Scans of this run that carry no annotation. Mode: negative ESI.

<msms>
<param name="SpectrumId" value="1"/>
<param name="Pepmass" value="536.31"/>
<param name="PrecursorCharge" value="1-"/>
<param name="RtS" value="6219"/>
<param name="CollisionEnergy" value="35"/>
<mz>521.39 468.27 518.09 519.44 536.54 520.40 491.42 447.61 498.24 475.26</mz>
<int>1.000 0.990 0.911 0.533 0.437 0.332 0.314 0.297 0.269 0.269</int>
</msms>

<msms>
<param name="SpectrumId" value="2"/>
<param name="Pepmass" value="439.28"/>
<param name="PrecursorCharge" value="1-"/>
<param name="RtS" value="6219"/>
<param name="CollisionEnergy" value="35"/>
<mz>421.62 381.34 395.34 420.92 403.19 384.55 401.19 411.24 355.22 396.51</mz>
<int>1.000 0.888 0.343 0.339 0.224 0.189 0.166 0.156 0.136 0.094</int>
</msms>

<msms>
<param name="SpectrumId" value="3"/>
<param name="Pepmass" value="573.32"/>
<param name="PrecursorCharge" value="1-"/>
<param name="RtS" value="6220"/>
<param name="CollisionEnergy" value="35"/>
<mz>519.53 555.61</mz>
<int>1.000 0.039</int>
</msms>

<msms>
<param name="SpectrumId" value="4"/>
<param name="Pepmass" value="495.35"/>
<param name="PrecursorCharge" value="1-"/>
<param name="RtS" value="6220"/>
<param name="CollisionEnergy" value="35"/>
<mz>431.14 477.39 451.55 479.27 450.64 478.35 449.25 423.63 433.55 465.36</mz>
<int>1.000 0.447 0.143 0.134 0.126 0.107 0.063 0.052 0.040 0.039</int>
</msms>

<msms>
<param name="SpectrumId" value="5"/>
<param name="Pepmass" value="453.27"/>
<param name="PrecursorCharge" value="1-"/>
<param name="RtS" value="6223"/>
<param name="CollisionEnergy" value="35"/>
<mz>408.38 407.51 436.06 301.16 435.27</mz>
<int>1.000 0.301 0.047 0.037 0.028</int>
</msms>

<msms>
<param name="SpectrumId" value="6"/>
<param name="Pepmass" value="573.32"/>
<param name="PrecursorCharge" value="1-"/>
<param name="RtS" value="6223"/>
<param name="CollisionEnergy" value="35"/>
<mz>519.45 555.39</mz>
<int>1.000 0.026</int>
</msms>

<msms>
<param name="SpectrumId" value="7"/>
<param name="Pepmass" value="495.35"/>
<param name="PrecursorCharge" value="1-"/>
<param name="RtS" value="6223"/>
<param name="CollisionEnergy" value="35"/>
<mz>431.02 477.47 476.38 479.40 451.46 480.18 495.40 433.42 478.55 340.30</mz>
<int>1.000 0.495 0.144 0.130 0.124 0.122 0.099 0.074 0.062 0.047</int>
</msms>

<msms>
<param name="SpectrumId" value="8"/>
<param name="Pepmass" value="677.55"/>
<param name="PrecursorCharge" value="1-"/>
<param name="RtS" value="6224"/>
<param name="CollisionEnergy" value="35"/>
<mz>660.23 615.88 642.57 603.86 573.65 632.57 597.29 631.92 633.46 616.71</mz>
<int>1.000 0.481 0.480 0.373 0.362 0.354 0.303 0.250 0.233 0.175</int>
</msms>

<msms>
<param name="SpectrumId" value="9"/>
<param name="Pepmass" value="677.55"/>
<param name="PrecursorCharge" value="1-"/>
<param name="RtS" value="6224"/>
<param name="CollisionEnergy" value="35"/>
<mz>633.28 661.55 634.80 635.65 646.46 595.63 591.48 621.55 619.79 617.71</mz>
<int>1.000 0.656 0.599 0.400 0.340 0.327 0.326 0.263 0.236 0.229</int>
</msms>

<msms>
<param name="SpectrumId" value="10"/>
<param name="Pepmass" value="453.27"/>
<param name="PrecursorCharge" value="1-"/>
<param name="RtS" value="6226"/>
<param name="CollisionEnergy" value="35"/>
<mz>407.36 435.25</mz>
<int>1.000 0.032</int>
</msms>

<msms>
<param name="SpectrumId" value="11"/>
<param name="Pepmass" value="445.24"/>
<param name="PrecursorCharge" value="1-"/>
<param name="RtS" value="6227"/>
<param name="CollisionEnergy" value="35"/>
<mz>381.05 400.44 401.39 409.45 407.32 390.43 426.55 399.47 417.18 283.04</mz>
<int>1.000 0.551 0.336 0.248 0.154 0.146 0.138 0.132 0.108 0.102</int>
</msms>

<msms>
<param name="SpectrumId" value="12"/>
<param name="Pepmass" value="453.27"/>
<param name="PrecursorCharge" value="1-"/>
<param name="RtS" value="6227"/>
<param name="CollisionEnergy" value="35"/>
<mz>408.37 407.54 436.06 435.42</mz>
<int>1.000 0.269 0.029 0.024</int>
</msms>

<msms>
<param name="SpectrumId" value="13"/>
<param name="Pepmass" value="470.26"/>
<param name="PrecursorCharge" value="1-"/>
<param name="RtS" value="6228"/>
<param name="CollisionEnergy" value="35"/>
<mz>426.48 451.57 425.81 452.49 382.18 453.67 433.73 438.59 409.56 439.71</mz>
<int>1.000 0.401 0.286 0.130 0.070 0.069 0.069 0.068 0.058 0.039</int>
</msms>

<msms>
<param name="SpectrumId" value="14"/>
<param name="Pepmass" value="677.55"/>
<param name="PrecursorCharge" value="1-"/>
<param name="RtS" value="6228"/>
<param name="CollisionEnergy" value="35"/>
<mz>634.03 615.66 642.14 659.78 635.18 660.49 564.07 616.70 348.13 632.49</mz>
<int>1.000 0.708 0.593 0.436 0.436 0.436 0.368 0.351 0.330 0.269</int>
</msms>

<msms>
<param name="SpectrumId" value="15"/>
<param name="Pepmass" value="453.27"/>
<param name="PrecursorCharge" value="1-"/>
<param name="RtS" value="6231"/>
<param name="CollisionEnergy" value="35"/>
<mz>407.36 435.11</mz>
<int>1.000 0.033</int>
</msms>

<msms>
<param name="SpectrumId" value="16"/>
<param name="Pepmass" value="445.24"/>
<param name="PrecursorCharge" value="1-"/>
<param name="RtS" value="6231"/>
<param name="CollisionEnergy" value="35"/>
<mz>381.14 401.40 400.30 409.39 407.31 408.34 429.24 383.50 427.16 413.41</mz>
<int>1.000 0.336 0.218 0.216 0.176 0.170 0.165 0.132 0.107 0.104</int>
</msms>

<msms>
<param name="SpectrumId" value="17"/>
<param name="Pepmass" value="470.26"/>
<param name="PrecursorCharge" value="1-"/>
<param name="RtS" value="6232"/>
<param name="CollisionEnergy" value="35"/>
<mz>426.35 451.48 452.43 425.61 341.22 453.38 439.95 455.26 386.28 408.53</mz>
<int>1.000 0.519 0.345 0.318 0.130 0.105 0.103 0.097 0.088 0.053</int>
</msms>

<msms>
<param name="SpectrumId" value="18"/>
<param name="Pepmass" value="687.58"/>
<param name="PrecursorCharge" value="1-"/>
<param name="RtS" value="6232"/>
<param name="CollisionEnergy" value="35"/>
<mz>642.62 541.49 670.78 644.60</mz>
<int>1.000 0.032 0.028 0.020</int>
</msms>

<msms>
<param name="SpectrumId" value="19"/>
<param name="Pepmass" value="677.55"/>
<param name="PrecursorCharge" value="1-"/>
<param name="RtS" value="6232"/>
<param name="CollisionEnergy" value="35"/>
<mz>660.43 659.69 615.87 632.13 614.27 619.58 642.52 661.75 541.93 635.00</mz>
<int>1.000 0.939 0.763 0.740 0.696 0.584 0.518 0.401 0.384 0.383</int>
</msms>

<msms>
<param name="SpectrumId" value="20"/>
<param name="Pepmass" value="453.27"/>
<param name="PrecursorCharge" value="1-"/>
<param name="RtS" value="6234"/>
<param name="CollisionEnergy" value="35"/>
<mz>407.36 435.04</mz>
<int>1.000 0.040</int>
</msms>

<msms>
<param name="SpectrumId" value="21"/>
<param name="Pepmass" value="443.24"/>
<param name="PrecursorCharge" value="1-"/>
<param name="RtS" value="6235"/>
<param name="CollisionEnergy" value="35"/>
<mz>407.28 399.34 425.41 424.43 387.47 380.60 355.24 410.48 291.29 335.32</mz>
<int>1.000 0.918 0.379 0.241 0.196 0.134 0.132 0.108 0.101 0.099</int>
</msms>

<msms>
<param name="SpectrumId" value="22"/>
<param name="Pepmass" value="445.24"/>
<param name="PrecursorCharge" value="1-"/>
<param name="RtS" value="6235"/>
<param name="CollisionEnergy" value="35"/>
<mz>380.99 400.65 409.26 429.28 427.13 439.28 388.49 399.35 337.23 407.49</mz>
<int>1.000 0.171 0.161 0.120 0.097 0.086 0.081 0.065 0.060 0.058</int>
</msms>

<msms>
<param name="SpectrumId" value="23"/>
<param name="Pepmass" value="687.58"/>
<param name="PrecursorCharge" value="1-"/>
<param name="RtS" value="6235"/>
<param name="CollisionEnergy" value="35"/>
<mz>641.69 642.95</mz>
<int>1.000 0.023</int>
</msms>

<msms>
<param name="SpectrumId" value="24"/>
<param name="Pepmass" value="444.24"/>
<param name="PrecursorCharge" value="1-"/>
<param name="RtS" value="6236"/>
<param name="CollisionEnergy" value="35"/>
<mz>399.45 400.62 407.43 408.23 425.67 291.28 428.97 412.65 401.99 152.29</mz>
<int>1.000 0.770 0.687 0.564 0.405 0.334 0.319 0.232 0.151 0.148</int>
</msms>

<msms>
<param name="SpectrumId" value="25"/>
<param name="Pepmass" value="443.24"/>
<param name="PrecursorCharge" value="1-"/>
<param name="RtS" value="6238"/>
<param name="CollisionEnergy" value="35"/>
<mz>407.35 399.49 425.36 387.31 398.37 415.67 353.37 424.59 397.14 358.50</mz>
<int>1.000 0.889 0.480 0.393 0.390 0.361 0.310 0.237 0.223 0.178</int>
</msms>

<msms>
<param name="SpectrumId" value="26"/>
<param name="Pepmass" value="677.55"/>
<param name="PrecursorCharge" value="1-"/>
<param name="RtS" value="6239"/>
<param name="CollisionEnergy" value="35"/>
<mz>615.84 641.40 593.30 613.37 614.79 659.17 634.18 631.26 334.18 619.74</mz>
<int>1.000 0.666 0.648 0.591 0.538 0.486 0.404 0.385 0.361 0.294</int>
</msms>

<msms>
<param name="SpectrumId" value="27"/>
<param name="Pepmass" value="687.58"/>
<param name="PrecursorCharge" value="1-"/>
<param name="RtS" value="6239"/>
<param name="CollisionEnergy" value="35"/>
<mz>641.81 641.20 669.43</mz>
<int>1.000 0.048 0.038</int>
</msms>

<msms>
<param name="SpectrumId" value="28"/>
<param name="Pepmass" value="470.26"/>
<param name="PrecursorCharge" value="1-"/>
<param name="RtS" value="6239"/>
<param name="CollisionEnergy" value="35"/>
<mz>426.20 451.38 452.29 439.87 395.46 341.15 453.45 272.12 437.38 371.32</mz>
<int>1.000 0.368 0.136 0.111 0.064 0.059 0.042 0.033 0.032 0.032</int>
</msms>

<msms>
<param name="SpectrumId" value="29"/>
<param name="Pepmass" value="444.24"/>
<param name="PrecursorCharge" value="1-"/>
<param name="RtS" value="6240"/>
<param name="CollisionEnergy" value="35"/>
<mz>399.36 400.36 387.41 407.70 425.43 426.46 403.19 408.41 390.40 342.35</mz>
<int>1.000 0.303 0.292 0.276 0.275 0.243 0.163 0.159 0.135 0.120</int>
</msms>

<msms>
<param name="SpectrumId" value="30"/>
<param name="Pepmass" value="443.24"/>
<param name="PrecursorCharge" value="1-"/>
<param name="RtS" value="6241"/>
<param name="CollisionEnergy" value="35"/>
<mz>407.32 399.44 425.25 387.35 177.24 293.13 398.29 355.41 335.41 372.65</mz>
<int>1.000 1.000 0.435 0.209 0.168 0.123 0.123 0.118 0.108 0.107</int>
</msms>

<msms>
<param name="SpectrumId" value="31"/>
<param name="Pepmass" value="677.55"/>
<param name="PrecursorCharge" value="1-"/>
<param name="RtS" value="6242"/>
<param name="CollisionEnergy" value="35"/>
<mz>613.08 659.51 633.47 631.43 593.13 427.51 617.59 615.86 623.57 637.90</mz>
<int>1.000 0.930 0.527 0.513 0.484 0.277 0.269 0.253 0.238 0.189</int>
</msms>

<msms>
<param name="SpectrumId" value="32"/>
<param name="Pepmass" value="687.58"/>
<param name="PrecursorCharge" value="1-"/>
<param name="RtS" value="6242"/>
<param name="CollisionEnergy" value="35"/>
<mz>641.75 669.49</mz>
<int>1.000 0.029</int>
</msms>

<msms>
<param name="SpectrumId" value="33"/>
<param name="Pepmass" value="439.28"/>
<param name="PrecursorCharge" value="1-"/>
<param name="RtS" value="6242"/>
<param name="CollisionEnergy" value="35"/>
<mz>421.44 381.43 395.16 355.21 371.33 393.62 403.34 257.18 287.36 420.26</mz>
<int>1.000 0.604 0.554 0.502 0.409 0.329 0.319 0.244 0.219 0.175</int>
</msms>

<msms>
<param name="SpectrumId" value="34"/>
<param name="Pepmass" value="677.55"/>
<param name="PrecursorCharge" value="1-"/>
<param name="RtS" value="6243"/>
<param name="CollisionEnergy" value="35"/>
<mz>647.66 381.28 661.19 635.39 661.88 633.70 592.01 625.60 425.34 642.43</mz>
<int>1.000 0.946 0.905 0.648 0.616 0.310 0.304 0.281 0.274 0.251</int>
</msms>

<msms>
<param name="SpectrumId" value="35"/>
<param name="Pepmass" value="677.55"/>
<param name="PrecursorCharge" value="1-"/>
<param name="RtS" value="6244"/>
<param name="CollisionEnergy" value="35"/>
<mz>659.84 659.22 641.23 613.25 623.50 618.30 633.37 639.52 591.48 615.73</mz>
<int>1.000 0.858 0.793 0.631 0.603 0.581 0.551 0.501 0.495 0.470</int>
</msms>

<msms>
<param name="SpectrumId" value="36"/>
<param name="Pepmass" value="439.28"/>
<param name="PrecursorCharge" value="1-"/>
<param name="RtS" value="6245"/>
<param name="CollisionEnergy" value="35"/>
<mz>421.44 395.27 403.33 420.42 379.43 381.40 409.58 367.32 269.12 334.41</mz>
<int>1.000 0.585 0.388 0.283 0.224 0.224 0.194 0.121 0.120 0.108</int>
</msms>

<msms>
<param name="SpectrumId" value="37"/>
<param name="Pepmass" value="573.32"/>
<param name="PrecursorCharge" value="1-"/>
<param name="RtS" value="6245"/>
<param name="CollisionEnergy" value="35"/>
<mz>519.49 555.49</mz>
<int>1.000 0.031</int>
</msms>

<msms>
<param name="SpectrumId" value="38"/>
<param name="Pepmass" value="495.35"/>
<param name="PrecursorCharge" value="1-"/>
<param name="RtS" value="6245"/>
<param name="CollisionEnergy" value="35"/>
<mz>431.12 477.57 451.55 478.48 449.37 433.42 480.46 476.53 479.33 240.94</mz>
<int>1.000 0.560 0.151 0.075 0.068 0.067 0.066 0.042 0.042 0.039</int>
</msms>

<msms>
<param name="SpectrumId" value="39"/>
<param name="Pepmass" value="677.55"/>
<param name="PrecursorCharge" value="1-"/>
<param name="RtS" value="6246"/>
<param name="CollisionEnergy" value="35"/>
<mz>635.41 661.49 647.46 643.38 591.34 633.22 599.90 625.41 579.51 481.47</mz>
<int>1.000 0.726 0.370 0.324 0.269 0.263 0.236 0.224 0.223 0.218</int>
</msms>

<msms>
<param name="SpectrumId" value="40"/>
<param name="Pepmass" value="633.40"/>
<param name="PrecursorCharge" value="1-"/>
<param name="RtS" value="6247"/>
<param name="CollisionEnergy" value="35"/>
<mz>597.43 589.58 225.00 413.41 359.34 615.75 565.33 557.34 614.95 391.41</mz>
<int>1.000 0.071 0.070 0.060 0.057 0.057 0.056 0.054 0.049 0.043</int>
</msms>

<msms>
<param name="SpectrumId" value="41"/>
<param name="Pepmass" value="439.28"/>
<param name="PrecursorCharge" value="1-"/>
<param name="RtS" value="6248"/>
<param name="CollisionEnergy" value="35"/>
<mz>421.15 381.38 393.45 370.95 395.31 339.42 403.26 379.39 411.50 376.93</mz>
<int>1.000 0.536 0.359 0.248 0.190 0.181 0.177 0.160 0.155 0.152</int>
</msms>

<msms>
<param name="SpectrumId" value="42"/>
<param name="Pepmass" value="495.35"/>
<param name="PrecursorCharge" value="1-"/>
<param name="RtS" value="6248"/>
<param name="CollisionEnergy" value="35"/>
<mz>430.98 477.37 478.49 451.54 479.37 433.54 476.49 480.24 459.00 495.28</mz>
<int>1.000 0.304 0.125 0.104 0.098 0.081 0.077 0.073 0.067 0.061</int>
</msms>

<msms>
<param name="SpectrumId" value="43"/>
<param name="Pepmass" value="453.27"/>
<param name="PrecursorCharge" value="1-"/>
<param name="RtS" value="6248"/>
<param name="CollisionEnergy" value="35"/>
<mz>408.39 407.53 435.67 436.43</mz>
<int>1.000 0.209 0.034 0.031</int>
</msms>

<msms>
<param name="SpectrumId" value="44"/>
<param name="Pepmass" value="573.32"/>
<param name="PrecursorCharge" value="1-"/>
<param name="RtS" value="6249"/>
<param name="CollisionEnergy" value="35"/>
<mz>519.50 555.30 529.40 497.97</mz>
<int>1.000 0.046 0.035 0.021</int>
</msms>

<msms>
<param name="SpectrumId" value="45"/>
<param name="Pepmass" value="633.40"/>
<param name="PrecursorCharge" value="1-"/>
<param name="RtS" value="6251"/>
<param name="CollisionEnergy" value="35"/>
<mz>597.31 614.64 577.47 589.80 579.41 225.03 616.34 571.04 297.49 589.14</mz>
<int>1.000 0.074 0.073 0.069 0.068 0.055 0.051 0.049 0.046 0.045</int>
</msms>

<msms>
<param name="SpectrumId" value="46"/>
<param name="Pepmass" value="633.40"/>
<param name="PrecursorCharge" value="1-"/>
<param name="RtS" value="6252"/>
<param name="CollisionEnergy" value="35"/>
<mz>598.41 615.62 592.08 514.72 550.61 533.46 362.85 439.49 590.95 571.65</mz>
<int>1.000 0.163 0.080 0.067 0.066 0.055 0.054 0.048 0.045 0.044</int>
</msms>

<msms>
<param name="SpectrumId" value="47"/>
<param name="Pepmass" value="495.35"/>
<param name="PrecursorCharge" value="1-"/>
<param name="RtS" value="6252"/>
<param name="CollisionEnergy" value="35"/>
<mz>431.12 477.38 476.31 478.50 451.55 427.24 479.51 495.35 449.64 340.50</mz>
<int>1.000 0.495 0.128 0.105 0.104 0.065 0.062 0.048 0.048 0.047</int>
</msms>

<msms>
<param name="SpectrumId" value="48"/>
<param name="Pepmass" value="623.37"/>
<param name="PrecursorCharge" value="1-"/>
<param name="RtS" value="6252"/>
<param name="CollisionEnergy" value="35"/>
<mz>604.66 605.65 576.77 567.29 579.58 578.89 561.66 453.54 335.51 382.26</mz>
<int>1.000 0.891 0.817 0.685 0.683 0.624 0.364 0.349 0.333 0.318</int>
</msms>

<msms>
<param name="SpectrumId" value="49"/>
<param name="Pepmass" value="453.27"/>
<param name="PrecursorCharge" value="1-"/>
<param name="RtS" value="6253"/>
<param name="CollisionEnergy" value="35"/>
<mz>408.36 407.34 436.25 435.43 301.29</mz>
<int>1.000 0.113 0.039 0.037 0.030</int>
</msms>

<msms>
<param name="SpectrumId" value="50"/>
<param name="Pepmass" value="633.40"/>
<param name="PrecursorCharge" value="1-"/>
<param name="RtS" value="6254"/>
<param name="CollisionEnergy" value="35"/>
<mz>597.46 225.02 589.53 615.50 579.61 545.46 575.45 590.38 614.63 478.99</mz>
<int>1.000 0.255 0.148 0.117 0.100 0.088 0.074 0.071 0.070 0.059</int>
</msms>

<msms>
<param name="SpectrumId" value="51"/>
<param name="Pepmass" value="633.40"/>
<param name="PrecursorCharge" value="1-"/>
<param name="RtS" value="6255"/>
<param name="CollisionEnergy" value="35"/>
<mz>598.33 590.45 224.91 615.67 589.42 580.49 591.88 616.95 600.24 516.56</mz>
<int>1.000 0.239 0.222 0.146 0.132 0.111 0.085 0.081 0.080 0.071</int>
</msms>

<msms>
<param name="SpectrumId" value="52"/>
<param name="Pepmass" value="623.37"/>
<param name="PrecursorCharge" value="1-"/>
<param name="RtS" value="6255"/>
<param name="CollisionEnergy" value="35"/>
<mz>605.37 579.12 561.59 604.47 579.78 563.58 560.68 559.67 516.49 547.41</mz>
<int>1.000 0.714 0.483 0.352 0.312 0.297 0.275 0.252 0.231 0.226</int>
</msms>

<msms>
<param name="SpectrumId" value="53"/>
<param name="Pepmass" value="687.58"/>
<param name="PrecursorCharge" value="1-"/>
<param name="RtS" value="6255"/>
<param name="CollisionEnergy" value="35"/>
<mz>642.78 641.67 670.39 645.35 651.82 581.12</mz>
<int>1.000 0.088 0.037 0.033 0.032 0.023</int>
</msms>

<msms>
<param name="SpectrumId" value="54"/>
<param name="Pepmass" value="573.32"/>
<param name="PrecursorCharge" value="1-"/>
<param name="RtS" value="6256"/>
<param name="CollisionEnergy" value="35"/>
<mz>519.53 555.73 529.61 554.97</mz>
<int>1.000 0.043 0.028 0.024</int>
</msms>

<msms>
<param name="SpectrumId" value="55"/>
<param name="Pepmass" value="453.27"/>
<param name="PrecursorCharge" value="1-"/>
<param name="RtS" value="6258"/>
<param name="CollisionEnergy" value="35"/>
<mz>407.34 435.11 301.18</mz>
<int>1.000 0.053 0.024</int>
</msms>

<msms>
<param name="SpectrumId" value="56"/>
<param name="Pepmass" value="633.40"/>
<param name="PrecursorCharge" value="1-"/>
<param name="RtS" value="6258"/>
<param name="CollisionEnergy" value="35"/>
<mz>598.60 615.75 616.74 597.99 225.11 307.04 591.21 580.60 590.20 596.49</mz>
<int>1.000 0.252 0.222 0.193 0.146 0.137 0.102 0.096 0.093 0.087</int>
</msms>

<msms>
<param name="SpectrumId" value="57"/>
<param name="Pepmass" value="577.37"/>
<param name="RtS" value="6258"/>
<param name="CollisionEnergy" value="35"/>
<mz>503.44 485.50 417.46 175.09</mz>
<int>1.000 0.552 0.122 0.024</int>
</msms>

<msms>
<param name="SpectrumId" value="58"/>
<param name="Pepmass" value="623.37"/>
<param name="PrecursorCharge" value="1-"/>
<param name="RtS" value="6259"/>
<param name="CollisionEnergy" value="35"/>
<mz>605.64 579.16 417.39 475.82 590.71 550.69 563.31 587.61 459.37 577.39</mz>
<int>1.000 0.393 0.382 0.318 0.284 0.250 0.241 0.234 0.230 0.214</int>
</msms>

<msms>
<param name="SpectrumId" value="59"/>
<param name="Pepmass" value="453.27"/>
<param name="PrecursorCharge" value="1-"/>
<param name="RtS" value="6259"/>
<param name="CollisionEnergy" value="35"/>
<mz>408.38 407.58 436.27 435.59 301.23</mz>
<int>1.000 0.173 0.041 0.029 0.022</int>
</msms>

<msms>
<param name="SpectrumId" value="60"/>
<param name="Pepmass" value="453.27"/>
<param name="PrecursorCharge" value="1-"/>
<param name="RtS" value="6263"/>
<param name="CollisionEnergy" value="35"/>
<mz>407.36 435.20 301.19</mz>
<int>1.000 0.050 0.030</int>
</msms>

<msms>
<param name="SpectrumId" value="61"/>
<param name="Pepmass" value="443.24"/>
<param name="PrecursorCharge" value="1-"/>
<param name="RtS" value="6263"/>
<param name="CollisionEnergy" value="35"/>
<mz>407.28 399.35 355.35 425.40 424.64 398.50 353.30 389.30 387.24 357.75</mz>
<int>1.000 0.650 0.350 0.337 0.336 0.332 0.329 0.281 0.224 0.189</int>
</msms>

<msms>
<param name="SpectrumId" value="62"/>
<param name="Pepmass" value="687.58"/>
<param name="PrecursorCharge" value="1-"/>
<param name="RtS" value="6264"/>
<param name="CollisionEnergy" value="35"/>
<mz>641.76 613.68</mz>
<int>1.000 0.023</int>
</msms>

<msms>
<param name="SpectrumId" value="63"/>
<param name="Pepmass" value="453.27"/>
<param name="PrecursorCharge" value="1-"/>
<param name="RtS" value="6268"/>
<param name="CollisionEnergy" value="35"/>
<mz>407.36 435.30 301.27</mz>
<int>1.000 0.047 0.046</int>
</msms>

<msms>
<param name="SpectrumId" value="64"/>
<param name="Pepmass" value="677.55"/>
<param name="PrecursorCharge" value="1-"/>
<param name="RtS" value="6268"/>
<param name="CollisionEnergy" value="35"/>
<mz>659.83 593.14 609.25 631.23 631.92 641.46 589.52 615.72 621.51 613.07</mz>
<int>1.000 0.623 0.253 0.249 0.198 0.188 0.181 0.179 0.178 0.177</int>
</msms>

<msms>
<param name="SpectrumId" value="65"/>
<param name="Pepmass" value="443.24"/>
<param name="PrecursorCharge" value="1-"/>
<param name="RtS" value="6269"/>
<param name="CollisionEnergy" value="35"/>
<mz>407.41 387.43 424.72 399.45 398.40 397.30 293.06 259.39 353.41 275.30</mz>
<int>1.000 0.528 0.398 0.344 0.282 0.159 0.154 0.139 0.135 0.130</int>
</msms>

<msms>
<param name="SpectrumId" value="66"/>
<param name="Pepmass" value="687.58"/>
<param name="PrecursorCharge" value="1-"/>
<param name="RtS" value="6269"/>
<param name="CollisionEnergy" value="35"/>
<mz>641.70 669.38</mz>
<int>1.000 0.025</int>
</msms>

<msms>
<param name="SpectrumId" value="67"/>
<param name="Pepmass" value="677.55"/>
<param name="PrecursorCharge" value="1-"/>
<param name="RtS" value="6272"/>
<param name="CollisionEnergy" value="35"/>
<mz>613.17 659.53 632.00 631.32 615.92 394.52 633.42 436.25 641.05 576.31</mz>
<int>1.000 0.612 0.564 0.541 0.497 0.470 0.373 0.372 0.348 0.321</int>
</msms>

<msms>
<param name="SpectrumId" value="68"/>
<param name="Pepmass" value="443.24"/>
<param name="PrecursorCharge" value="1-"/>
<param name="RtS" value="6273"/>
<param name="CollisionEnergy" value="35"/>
<mz>407.37 399.53 353.34 425.11 387.32 237.33 391.51 337.11 398.37 374.16</mz>
<int>1.000 0.594 0.489 0.462 0.317 0.259 0.243 0.229 0.223 0.215</int>
</msms>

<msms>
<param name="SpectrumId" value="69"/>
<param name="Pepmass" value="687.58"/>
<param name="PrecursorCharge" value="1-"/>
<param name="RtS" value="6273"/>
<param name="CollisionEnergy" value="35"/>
<mz>641.69</mz>
<int>1.000</int>
</msms>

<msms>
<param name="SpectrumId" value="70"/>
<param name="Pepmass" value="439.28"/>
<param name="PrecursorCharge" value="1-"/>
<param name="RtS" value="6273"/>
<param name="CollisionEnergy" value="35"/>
<mz>393.42 421.49 367.32 395.32 287.12 377.64 411.43 381.26 355.57 302.18</mz>
<int>1.000 0.660 0.306 0.276 0.232 0.227 0.159 0.116 0.109 0.107</int>
</msms>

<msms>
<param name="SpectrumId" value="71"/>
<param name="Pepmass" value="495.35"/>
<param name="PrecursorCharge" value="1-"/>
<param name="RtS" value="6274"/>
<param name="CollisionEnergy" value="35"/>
<mz>431.09 477.50 478.40 480.35 476.46 479.42 450.58 433.75 451.44 437.53</mz>
<int>1.000 0.491 0.120 0.109 0.103 0.078 0.073 0.068 0.053 0.052</int>
</msms>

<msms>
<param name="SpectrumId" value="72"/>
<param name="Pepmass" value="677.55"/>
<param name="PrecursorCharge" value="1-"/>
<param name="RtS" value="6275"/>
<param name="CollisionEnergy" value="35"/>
<mz>633.79 659.78 593.22 616.10 613.01 424.18 401.51 641.38 623.18 506.83</mz>
<int>1.000 0.967 0.887 0.831 0.396 0.361 0.290 0.281 0.278 0.265</int>
</msms>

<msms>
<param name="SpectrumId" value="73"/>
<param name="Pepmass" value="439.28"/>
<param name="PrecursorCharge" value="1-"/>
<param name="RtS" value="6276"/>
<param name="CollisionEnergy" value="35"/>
<mz>421.54 393.55 409.75 395.48 322.41 411.43 377.56 403.27 357.47 367.30</mz>
<int>1.000 0.528 0.383 0.267 0.228 0.223 0.213 0.164 0.156 0.152</int>
</msms>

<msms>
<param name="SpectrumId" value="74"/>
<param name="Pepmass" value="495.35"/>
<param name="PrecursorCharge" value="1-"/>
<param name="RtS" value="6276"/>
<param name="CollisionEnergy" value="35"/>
<mz>431.12 477.28 478.56 479.45 480.46 449.43 451.21 459.03 465.47 443.24</mz>
<int>1.000 0.437 0.126 0.103 0.090 0.085 0.083 0.038 0.031 0.026</int>
</msms>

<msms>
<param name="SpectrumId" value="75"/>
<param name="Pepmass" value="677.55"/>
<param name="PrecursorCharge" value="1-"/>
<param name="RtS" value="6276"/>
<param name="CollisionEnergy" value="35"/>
<mz>661.89 635.54 643.37 593.52 633.28 617.58 616.66 621.43 607.55 660.53</mz>
<int>1.000 0.567 0.522 0.449 0.354 0.331 0.309 0.304 0.246 0.157</int>
</msms>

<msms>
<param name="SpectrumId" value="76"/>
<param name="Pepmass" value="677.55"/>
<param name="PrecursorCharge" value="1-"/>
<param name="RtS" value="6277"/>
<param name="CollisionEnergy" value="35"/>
<mz>660.32 642.35 634.09 616.93 632.20 615.85 663.42 640.44 279.30 597.62</mz>
<int>1.000 0.664 0.637 0.500 0.426 0.402 0.388 0.310 0.300 0.286</int>
</msms>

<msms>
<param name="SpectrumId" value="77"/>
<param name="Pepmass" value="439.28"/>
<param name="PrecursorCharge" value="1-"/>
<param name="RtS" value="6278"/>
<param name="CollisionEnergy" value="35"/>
<mz>393.42 421.48 355.17 379.48 265.36 420.76 377.32 367.29 319.31 395.36</mz>
<int>1.000 0.625 0.339 0.294 0.239 0.228 0.216 0.181 0.160 0.159</int>
</msms>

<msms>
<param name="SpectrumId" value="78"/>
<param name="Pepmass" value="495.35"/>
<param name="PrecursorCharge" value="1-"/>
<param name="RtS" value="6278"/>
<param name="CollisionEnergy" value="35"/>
<mz>431.12 477.52 476.59 479.39 478.44 480.50 451.53 459.45 380.31 415.48</mz>
<int>1.000 0.381 0.171 0.120 0.077 0.073 0.066 0.046 0.040 0.032</int>
</msms>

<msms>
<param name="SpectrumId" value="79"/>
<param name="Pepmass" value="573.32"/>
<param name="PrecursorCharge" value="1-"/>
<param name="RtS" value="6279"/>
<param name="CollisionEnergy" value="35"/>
<mz>519.48 555.58</mz>
<int>1.000 0.056</int>
</msms>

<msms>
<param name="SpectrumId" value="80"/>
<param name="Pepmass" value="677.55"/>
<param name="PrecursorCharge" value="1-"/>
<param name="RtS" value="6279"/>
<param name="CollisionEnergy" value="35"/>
<mz>634.71 660.53 659.73 602.24 632.40 642.57 615.74 597.71 600.14 496.06</mz>
<int>1.000 0.900 0.721 0.655 0.609 0.476 0.430 0.323 0.283 0.247</int>
</msms>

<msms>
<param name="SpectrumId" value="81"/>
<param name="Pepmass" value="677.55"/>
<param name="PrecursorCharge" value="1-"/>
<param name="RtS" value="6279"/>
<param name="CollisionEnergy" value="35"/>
<mz>635.46 633.60 661.10 643.82 616.60 621.84 661.75 413.96 581.61 465.77</mz>
<int>1.000 0.831 0.799 0.468 0.406 0.389 0.389 0.355 0.345 0.307</int>
</msms>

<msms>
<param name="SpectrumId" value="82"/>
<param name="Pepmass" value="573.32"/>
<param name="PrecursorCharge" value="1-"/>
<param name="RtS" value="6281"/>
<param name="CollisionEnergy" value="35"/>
<mz>519.55 529.23 555.28</mz>
<int>1.000 0.034 0.032</int>
</msms>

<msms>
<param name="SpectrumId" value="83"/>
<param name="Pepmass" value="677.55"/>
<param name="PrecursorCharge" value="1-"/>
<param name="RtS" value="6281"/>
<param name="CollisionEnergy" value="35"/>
<mz>660.79 659.95 615.85 624.53 634.10 550.70 640.75 616.89 642.75 611.89</mz>
<int>1.000 0.626 0.623 0.427 0.332 0.298 0.290 0.285 0.278 0.247</int>
</msms>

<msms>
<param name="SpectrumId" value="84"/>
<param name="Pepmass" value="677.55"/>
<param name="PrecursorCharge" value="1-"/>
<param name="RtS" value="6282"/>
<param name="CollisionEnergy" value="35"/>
<mz>635.08 661.60 662.20 642.99 336.22 607.38 611.11 641.25 447.47 636.67</mz>
<int>1.000 0.458 0.381 0.295 0.293 0.228 0.220 0.206 0.203 0.198</int>
</msms>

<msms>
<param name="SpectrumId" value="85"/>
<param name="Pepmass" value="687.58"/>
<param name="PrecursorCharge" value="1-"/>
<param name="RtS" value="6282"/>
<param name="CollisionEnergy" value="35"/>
<mz>642.82 642.04 581.04 645.84 670.53 644.49 630.33 625.40 601.81</mz>
<int>1.000 0.286 0.090 0.028 0.026 0.022 0.021 0.021 0.020</int>
</msms>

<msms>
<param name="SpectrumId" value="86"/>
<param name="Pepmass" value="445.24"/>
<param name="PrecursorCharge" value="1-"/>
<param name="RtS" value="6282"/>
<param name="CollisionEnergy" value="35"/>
<mz>381.14 399.26 401.45 413.47 445.23 407.55 437.24 427.32 387.25 365.47</mz>
<int>1.000 0.173 0.154 0.122 0.096 0.091 0.083 0.077 0.066 0.061</int>
</msms>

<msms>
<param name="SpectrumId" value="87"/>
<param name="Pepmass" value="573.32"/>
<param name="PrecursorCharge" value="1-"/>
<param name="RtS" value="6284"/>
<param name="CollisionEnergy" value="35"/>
<mz>519.46 554.80 555.74</mz>
<int>1.000 0.037 0.025</int>
</msms>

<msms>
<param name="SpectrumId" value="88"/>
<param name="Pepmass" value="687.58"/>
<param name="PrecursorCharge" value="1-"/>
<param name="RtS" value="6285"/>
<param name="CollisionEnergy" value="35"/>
<mz>642.72 641.64 580.99 671.24 630.52</mz>
<int>1.000 0.054 0.025 0.025 0.022</int>
</msms>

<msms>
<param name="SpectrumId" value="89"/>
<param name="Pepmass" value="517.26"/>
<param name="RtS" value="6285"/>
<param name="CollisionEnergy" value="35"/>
<mz>463.40 473.55 501.49 499.50 295.30 459.62 434.42 348.28 475.39 397.52</mz>
<int>1.000 0.128 0.096 0.095 0.039 0.035 0.029 0.029 0.028 0.020</int>
</msms>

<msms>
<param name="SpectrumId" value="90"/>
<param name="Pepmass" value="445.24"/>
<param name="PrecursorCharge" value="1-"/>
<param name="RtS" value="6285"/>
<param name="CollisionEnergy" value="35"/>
<mz>381.12 427.05 409.32 413.40 399.25 401.45 407.60 387.55 402.20 439.11</mz>
<int>1.000 0.135 0.130 0.109 0.090 0.075 0.053 0.043 0.039 0.037</int>
</msms>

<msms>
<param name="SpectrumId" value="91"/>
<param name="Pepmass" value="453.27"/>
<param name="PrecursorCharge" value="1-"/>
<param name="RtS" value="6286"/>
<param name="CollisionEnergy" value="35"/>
<mz>408.40 407.78 436.10 435.28</mz>
<int>1.000 0.202 0.045 0.024</int>
</msms>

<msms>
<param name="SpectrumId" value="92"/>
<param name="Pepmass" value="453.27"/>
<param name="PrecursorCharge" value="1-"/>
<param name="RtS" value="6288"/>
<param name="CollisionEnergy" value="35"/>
<mz>407.35 435.14</mz>
<int>1.000 0.038</int>
</msms>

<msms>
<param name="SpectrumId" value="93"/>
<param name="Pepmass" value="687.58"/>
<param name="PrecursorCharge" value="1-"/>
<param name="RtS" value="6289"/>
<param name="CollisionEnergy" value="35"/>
<mz>642.65 641.59 643.36 581.02 630.50 652.37 644.99</mz>
<int>1.000 0.056 0.046 0.046 0.035 0.033 0.021</int>
</msms>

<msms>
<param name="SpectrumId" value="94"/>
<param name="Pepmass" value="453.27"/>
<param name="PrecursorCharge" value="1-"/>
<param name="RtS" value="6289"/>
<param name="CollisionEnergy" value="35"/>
<mz>408.37 407.37 436.10 435.32 301.12 395.51</mz>
<int>1.000 0.226 0.049 0.031 0.021 0.020</int>
</msms>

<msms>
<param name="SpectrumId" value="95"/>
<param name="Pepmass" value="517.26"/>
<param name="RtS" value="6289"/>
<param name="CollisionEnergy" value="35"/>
<mz>463.40 501.62 475.24 499.57 502.47 473.43 487.56 461.47 515.32 337.44</mz>
<int>1.000 0.159 0.121 0.090 0.089 0.076 0.054 0.047 0.044 0.035</int>
</msms>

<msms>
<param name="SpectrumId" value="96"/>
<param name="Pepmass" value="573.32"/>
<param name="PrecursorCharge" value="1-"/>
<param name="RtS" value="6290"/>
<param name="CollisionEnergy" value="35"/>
<mz>519.52 521.49 557.64 539.47 529.20 556.47 522.16</mz>
<int>1.000 0.501 0.078 0.032 0.024 0.024 0.023</int>
</msms>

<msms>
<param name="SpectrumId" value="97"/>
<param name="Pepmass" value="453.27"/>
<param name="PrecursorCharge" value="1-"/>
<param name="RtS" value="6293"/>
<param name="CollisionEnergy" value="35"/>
<mz>407.32 435.02</mz>
<int>1.000 0.046</int>
</msms>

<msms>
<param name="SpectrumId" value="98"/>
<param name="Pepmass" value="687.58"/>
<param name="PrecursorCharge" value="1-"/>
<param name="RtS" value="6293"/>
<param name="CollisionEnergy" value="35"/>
<mz>641.77 669.61</mz>
<int>1.000 0.021</int>
</msms>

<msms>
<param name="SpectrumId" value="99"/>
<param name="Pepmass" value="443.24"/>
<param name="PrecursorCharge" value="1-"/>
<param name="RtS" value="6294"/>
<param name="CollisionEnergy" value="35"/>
<mz>407.57 399.19 425.31 353.28 381.28 424.33 355.39 406.77 387.35 426.22</mz>
<int>1.000 0.720 0.411 0.325 0.274 0.212 0.188 0.175 0.130 0.115</int>
</msms>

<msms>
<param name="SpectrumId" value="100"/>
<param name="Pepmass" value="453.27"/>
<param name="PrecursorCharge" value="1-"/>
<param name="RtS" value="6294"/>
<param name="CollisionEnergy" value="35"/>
<mz>408.39 407.62 436.17 435.43</mz>
<int>1.000 0.163 0.049 0.025</int>
</msms>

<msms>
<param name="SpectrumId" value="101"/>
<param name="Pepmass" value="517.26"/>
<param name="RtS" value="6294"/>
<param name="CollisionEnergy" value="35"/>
<mz>463.45 499.54 475.55 501.50 473.54 459.25 487.53 461.36 364.75 269.37</mz>
<int>1.000 0.104 0.064 0.051 0.050 0.047 0.033 0.029 0.028 0.028</int>
</msms>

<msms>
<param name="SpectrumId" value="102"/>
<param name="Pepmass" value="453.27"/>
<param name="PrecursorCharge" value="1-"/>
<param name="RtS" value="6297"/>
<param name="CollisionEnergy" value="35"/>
<mz>407.35 435.01</mz>
<int>1.000 0.033</int>
</msms>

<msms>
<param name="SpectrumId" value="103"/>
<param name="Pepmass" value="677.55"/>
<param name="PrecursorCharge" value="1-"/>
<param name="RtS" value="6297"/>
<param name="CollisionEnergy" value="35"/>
<mz>615.99 592.99 659.72 649.52 481.38 619.69 641.34 605.28 599.42 347.11</mz>
<int>1.000 0.578 0.505 0.291 0.245 0.230 0.185 0.169 0.156 0.146</int>
</msms>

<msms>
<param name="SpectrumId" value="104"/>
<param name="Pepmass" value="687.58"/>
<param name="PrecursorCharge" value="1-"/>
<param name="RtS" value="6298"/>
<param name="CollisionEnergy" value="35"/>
<mz>641.69 669.48 643.62</mz>
<int>1.000 0.028 0.023</int>
</msms>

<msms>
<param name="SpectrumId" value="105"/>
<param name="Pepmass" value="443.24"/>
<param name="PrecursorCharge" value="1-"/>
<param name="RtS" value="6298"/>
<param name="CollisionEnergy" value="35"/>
<mz>399.42 353.21 387.36 335.25 407.49 381.38 351.06 425.59 400.14 398.39</mz>
<int>1.000 0.456 0.404 0.327 0.312 0.245 0.229 0.209 0.204 0.200</int>
</msms>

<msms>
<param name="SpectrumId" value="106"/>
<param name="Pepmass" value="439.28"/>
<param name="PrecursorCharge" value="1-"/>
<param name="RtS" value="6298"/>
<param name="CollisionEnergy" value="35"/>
<mz>423.50 378.98 422.50 396.68 405.49 397.50 323.42 404.86 352.64 303.27</mz>
<int>1.000 0.719 0.633 0.547 0.516 0.444 0.334 0.329 0.308 0.262</int>
</msms>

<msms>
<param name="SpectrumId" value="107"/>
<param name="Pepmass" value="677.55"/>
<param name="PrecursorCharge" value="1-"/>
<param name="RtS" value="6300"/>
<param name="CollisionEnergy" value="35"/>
<mz>659.51 623.31 633.73 613.12 632.76 630.96 631.96 639.16 603.06 453.21</mz>
<int>1.000 0.716 0.478 0.435 0.377 0.324 0.321 0.289 0.257 0.236</int>
</msms>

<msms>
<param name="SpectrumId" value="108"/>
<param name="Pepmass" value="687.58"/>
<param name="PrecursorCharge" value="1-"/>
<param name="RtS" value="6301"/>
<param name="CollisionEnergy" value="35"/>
<mz>641.71</mz>
<int>1.000</int>
</msms>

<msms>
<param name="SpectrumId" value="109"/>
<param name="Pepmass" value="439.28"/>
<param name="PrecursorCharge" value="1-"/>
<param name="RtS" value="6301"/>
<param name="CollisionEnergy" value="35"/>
<mz>421.35 395.50 393.47 355.19 422.54 291.33 403.41 358.61 270.90 283.41</mz>
<int>1.000 0.562 0.368 0.336 0.236 0.178 0.160 0.160 0.139 0.128</int>
</msms>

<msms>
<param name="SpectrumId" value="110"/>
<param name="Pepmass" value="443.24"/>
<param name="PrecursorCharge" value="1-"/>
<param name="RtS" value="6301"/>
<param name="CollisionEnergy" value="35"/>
<mz>399.38 407.43 387.39 415.54 397.36 398.43 425.64 424.91 371.21 406.17</mz>
<int>1.000 0.944 0.720 0.560 0.498 0.425 0.422 0.354 0.315 0.281</int>
</msms>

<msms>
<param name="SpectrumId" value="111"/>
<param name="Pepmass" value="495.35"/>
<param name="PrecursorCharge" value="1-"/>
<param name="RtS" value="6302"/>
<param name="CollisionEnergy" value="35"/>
<mz>431.12 477.52 479.40 450.58 478.33 476.38 459.36 437.49 432.88 480.60</mz>
<int>1.000 0.192 0.084 0.080 0.067 0.056 0.052 0.048 0.040 0.038</int>
</msms>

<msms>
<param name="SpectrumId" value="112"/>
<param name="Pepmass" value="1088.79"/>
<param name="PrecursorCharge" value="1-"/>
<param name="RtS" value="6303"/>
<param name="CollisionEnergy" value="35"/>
<mz>1043.56 1042.46 758.44 1070.62 685.85 1061.16 741.42 713.86 715.59 1053.08</mz>
<int>1.000 0.716 0.576 0.099 0.088 0.069 0.034 0.027 0.021 0.021</int>
</msms>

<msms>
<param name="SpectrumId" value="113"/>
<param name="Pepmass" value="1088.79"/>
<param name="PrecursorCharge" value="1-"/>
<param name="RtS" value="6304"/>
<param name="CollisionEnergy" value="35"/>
<mz>1044.77 1043.86 1055.04 760.51 759.24 712.86 713.68 714.61</mz>
<int>1.000 0.869 0.166 0.146 0.122 0.100 0.092 0.050</int>
</msms>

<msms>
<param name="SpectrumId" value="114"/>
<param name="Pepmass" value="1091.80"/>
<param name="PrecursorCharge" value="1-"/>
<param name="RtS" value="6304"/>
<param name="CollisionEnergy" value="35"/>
<mz>1045.73 1044.65 989.25 1007.39</mz>
<int>1.000 0.237 0.227 0.050</int>
</msms>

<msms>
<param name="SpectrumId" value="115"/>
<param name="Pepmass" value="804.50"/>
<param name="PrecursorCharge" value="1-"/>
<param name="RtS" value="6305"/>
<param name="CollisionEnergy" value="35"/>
<mz>760.60 778.45 759.83 758.81</mz>
<int>1.000 0.111 0.103 0.030</int>
</msms>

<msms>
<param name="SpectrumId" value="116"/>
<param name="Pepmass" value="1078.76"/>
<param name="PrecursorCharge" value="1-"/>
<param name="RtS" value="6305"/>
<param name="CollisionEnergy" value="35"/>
<mz>748.56 749.59 733.61 1079.02 1057.64</mz>
<int>1.000 0.810 0.353 0.209 0.089</int>
</msms>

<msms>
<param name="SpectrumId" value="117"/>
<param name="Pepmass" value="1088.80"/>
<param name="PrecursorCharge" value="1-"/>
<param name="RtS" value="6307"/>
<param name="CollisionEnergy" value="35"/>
<mz>1043.75 1066.34 758.94 1000.04 759.91 944.64 889.32 1065.71</mz>
<int>1.000 0.185 0.083 0.065 0.045 0.032 0.032 0.030</int>
</msms>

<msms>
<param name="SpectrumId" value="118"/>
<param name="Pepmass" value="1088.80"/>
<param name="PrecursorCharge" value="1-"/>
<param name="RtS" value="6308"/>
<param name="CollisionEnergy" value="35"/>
<mz>1044.64 1053.20 945.03 714.80 980.74 1000.11 713.55 1062.40 1043.29</mz>
<int>1.000 0.794 0.266 0.194 0.156 0.140 0.083 0.078 0.038</int>
</msms>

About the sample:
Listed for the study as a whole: Petroselinum crispum, blank sample
Mass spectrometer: LTQ-FT (Thermo Fisher Scientific)
This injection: organism: Petroselinum crispum; cultivar: Paramount; treatment: cultivation shelf grown; tissue: root
Study: LC-MS analysis of parsley
